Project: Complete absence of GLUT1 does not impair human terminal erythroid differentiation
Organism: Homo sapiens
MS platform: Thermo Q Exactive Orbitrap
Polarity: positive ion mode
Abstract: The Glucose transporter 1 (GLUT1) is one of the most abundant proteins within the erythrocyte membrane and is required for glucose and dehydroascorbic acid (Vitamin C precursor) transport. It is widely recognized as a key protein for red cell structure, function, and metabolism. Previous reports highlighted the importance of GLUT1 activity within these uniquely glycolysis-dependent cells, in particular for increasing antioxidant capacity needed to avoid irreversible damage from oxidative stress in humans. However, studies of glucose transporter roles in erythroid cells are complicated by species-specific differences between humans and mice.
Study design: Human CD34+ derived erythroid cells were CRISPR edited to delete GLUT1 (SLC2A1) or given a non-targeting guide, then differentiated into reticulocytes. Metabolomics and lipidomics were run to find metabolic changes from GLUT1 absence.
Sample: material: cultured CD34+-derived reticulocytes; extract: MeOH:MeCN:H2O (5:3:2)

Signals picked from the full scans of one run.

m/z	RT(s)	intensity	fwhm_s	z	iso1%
212.1644	112	1.3e5	2	-	-
67.0552	112	1.1e5	2	-	-
247.0473	112	1.0e5	2	-	-
328.2479	112	7.8e4	1	-	-
128.9631	112	3.7e4	8	-	-
239.0890	112	3.3e4	2	-	-
494.1921	112	2.7e4	2	-	-
130.0864	112	2.7e4	6	-	-
70.9923	112	2.4e4	6	-	-
101.0120	112	2.2e4	4	-	-
202.1258	112	2.0e4	6	-	-
367.2089	112	1.3e5	2	-	-
165.9910	112	1.1e5	8	-	-
89.0604	112	7.8e4	2	-	-
331.1286	112	7.5e4	2	-	-
279.2040	112	6.5e4	2	-	-
207.0988	112	5.0e4	3	-	-
614.3469	112	4.9e4	2	-	-
186.2216	112	4.0e4	3	-	-
142.1225	112	2.0e4	2	-	-
207.1590	112	2.6e5	2	-	-
353.1163	112	2.5e5	2	1	15
255.1126	112	1.9e5	2	-	-
261.0167	112	1.9e5	2	-	-
131.5336	112	1.7e5	9	-	-
180.0654	112	1.6e5	2	-	-
196.0968	112	1.2e5	3	-	-
229.1411	112	1.1e5	2	-	-
112.5200	112	1.1e5	9	-	-
327.2163	112	8.6e4	2	-	-
167.1068	112	8.6e4	4	-	-
263.0121	112	7.4e4	2	-	-
550.1615	112	6.8e4	2	-	-
152.0165	112	4.8e4	7	-	-
135.0806	112	4.3e4	12	-	-
167.9864	112	4.2e4	8	-	-
130.5218	112	3.9e4	10	-	-
480.3446	112	3.8e4	4	-	-
209.0129	112	3.7e4	8	-	-
275.1961	112	3.3e4	2	-	-
124.9646	112	2.9e4	7	-	-
159.0652	113	1.9e5	2	-	-
241.0681	113	1.3e5	2	-	-
236.1128	113	1.2e5	2	-	-
163.1149	113	8.5e4	13	-	-
149.0597	113	7.4e4	2	-	-
132.5313	113	6.8e4	8	-	-
153.1274	113	6.2e4	3	-	-
270.0632	113	4.8e4	2	-	-
108.5180	113	3.8e4	9	-	-
237.1100	113	3.1e4	4	-	-
221.1535	113	2.8e4	11	-	-
249.1481	113	2.2e4	9	-	-
363.1774	113	2.5e5	2	-	-
195.1018	113	2.3e5	2	-	-
183.0781	113	2.2e5	2	-	-
213.1123	113	2.0e5	2	-	-
149.0961	113	1.9e5	2	-	-
235.0940	113	1.8e5	1	-	-
238.1776	113	1.5e5	1	-	-
323.1849	113	9.8e4	2	-	-
181.1586	113	8.2e4	3	-	-
121.1015	113	8.1e4	13	-	-
207.0175	113	8.0e4	9	-	-
100.0637	113	6.0e4	2	-	-
217.0811	113	5.7e4	2	-	-
163.1118	113	3.9e4	4	-	-
357.0876	114	2.4e5	2	-	-
222.1464	114	2.4e5	2	-	-
145.1043	114	1.3e5	11	-	-
424.2818	114	1.3e5	2	-	-
183.1380	114	1.2e5	3	-	-
198.1852	114	1.1e5	2	-	-
139.1117	114	1.1e5	6	-	-
114.0376	114	8.9e4	2	-	-
165.1274	114	8.1e4	3	-	-
147.1168	114	6.0e4	2	-	-
502.2925	114	6.0e4	3	-	-
163.1481	114	5.6e4	3	-	-
173.1173	114	4.2e4	2	-	-
225.1121	114	3.7e4	5	-	-
111.1172	114	3.5e4	2	-	-
199.1330	114	3.0e4	9	-	-
104.1075	114	2.6e4	15	-	-
401.2652	114	2.2e4	5	-	-
318.3001	114	1.4e5	2	-	-
290.2688	114	9.7e4	1	-	-
207.1241	114	7.7e4	2	-	-
195.1145	114	5.9e4	2	-	-
209.1535	114	5.5e4	12	-	-
157.1223	114	4.9e4	7	-	-
478.3290	114	3.2e4	5	-	-
163.9905	114	3.0e4	13	-	-
289.2010	114	2.8e4	10	-	-
687.2147	114	2.6e4	4	-	-
401.7613	114	2.2e4	4	-	-
369.2633	114	5.7e4	2	-	-
187.1303	114	5.3e4	10	-	-
367.2689	114	4.9e4	2	-	-
127.0939	114	3.0e4	9	-	-
622.4074	114	2.5e4	2	-	-
241.1798	114	2.5e4	11	-	-
387.2737	115	1.9e5	2	-	-
151.1118	115	1.9e5	3	-	-
405.2844	115	1.4e5	2	-	-
223.9882	115	1.1e5	14	-	-
254.2476	115	1.1e5	1	-	-
422.3109	115	5.0e4	2	-	-
624.3501	115	4.5e4	10	-	-
80.9486	115	4.4e4	13	-	-
400.7639	115	4.2e4	8	-	-
329.2698	115	3.9e4	9	-	-
235.1691	115	3.4e4	9	-	-
287.1388	115	3.3e4	3	-	-
140.0889	115	2.5e4	6	-	-
341.2504	115	2.5e4	11	-	-
351.2141	115	1.5e4	5	-	-
508.3055	115	1.9e5	2	-	-
318.2790	115	1.1e5	5	1	26
368.2794	115	6.9e4	2	-	-
90.9773	115	3.6e4	12	-	-
348.1836	115	3.2e4	2	-	-
526.3137	115	2.7e4	11	-	-
506.3600	115	2.4e4	3	-	-
399.7635	115	1.6e4	6	-	-
142.1105	115	1.6e4	5	-	-
522.3210	116	1.9e5	1	-	-
244.2633	116	1.4e5	3	-	-
344.2792	116	1.4e5	2	-	-
232.1905	116	7.3e4	2	-	-
167.1430	116	3.4e4	12	-	-
249.1847	116	3.3e4	3	-	-
237.1479	116	3.3e4	11	-	-
610.3346	116	2.5e4	7	-	-
260.2581	116	2.1e5	2	-	-
227.2004	116	6.0e4	3	-	-
376.2241	116	4.5e4	2	-	-
375.1552	116	4.2e4	2	-	-
362.3260	116	4.0e4	3	-	-
848.4344	116	3.8e4	2	-	-
255.1951	116	2.2e4	3	-	-
237.1122	116	1.6e4	2	-	-
584.3365	117	2.4e5	2	1	40
197.1535	117	2.4e5	2	1	11
600.3312	117	2.3e5	2	1	42
179.1429	117	1.9e5	2	-	-
298.2737	117	1.7e5	2	-	-
161.1324	117	1.5e5	2	-	-
280.2631	117	8.1e4	2	-	-
423.2881	117	7.7e4	2	-	-
133.1012	117	6.5e4	3	-	-
258.2061	117	5.8e4	2	-	-
215.1640	117	5.3e4	3	-	-
136.0757	117	2.7e4	5	-	-
175.1117	117	2.6e4	3	-	-
297.2422	117	1.9e4	6	-	-
343.2855	117	3.0e5	9	2	45
272.2580	117	1.9e5	2	1	17
255.1125	117	1.1e5	2	-	-
370.2948	117	1.0e5	2	-	-
443.2319	117	6.8e4	2	-	-
236.2370	117	6.4e4	2	-	-
394.2948	117	6.1e4	2	-	-
191.1038	117	6.0e4	2	-	-
102.0374	117	4.4e4	11	-	-
354.3181	117	4.3e4	16	-	-
286.2737	117	3.9e4	2	-	-
141.1273	117	3.7e4	8	-	-
330.2274	117	3.4e4	8	-	-
385.3461	117	3.4e4	10	-	-
237.1848	117	3.1e4	5	-	-
356.2930	117	2.9e4	5	-	-
258.1699	117	2.6e4	2	-	-
155.1429	117	2.5e4	8	-	-
286.2010	117	1.8e4	2	-	-
150.1277	117	1.8e4	3	-	-
327.2148	117	1.7e4	3	-	-
263.1249	117	1.6e4	2	-	-
335.2189	117	1.4e4	3	-	-
510.3550	117	1.9e5	6	1	29
144.1383	117	5.9e4	3	-	-
259.1688	117	5.2e4	2	-	-
345.1441	117	4.6e4	2	-	-
209.1174	117	4.6e4	3	-	-
676.5461	117	4.2e4	13	-	-
442.3370	117	3.5e4	2	-	-
246.1521	117	3.5e4	2	-	-
139.0389	117	3.3e4	2	-	-
181.0494	117	2.9e4	2	-	-
268.2631	117	2.7e4	2	-	-
225.1846	117	2.6e4	11	-	-
344.2062	117	2.4e4	3	-	-
221.1167	117	1.4e4	2	-	-
313.2369	118	2.3e5	2	1	20
329.3158	118	1.3e5	2	-	-
107.0495	118	8.9e4	2	-	-
325.3210	118	8.5e4	2	-	-
299.1098	118	7.9e4	1	-	-
277.2158	118	4.8e4	3	-	-
235.1310	118	4.4e4	2	-	-
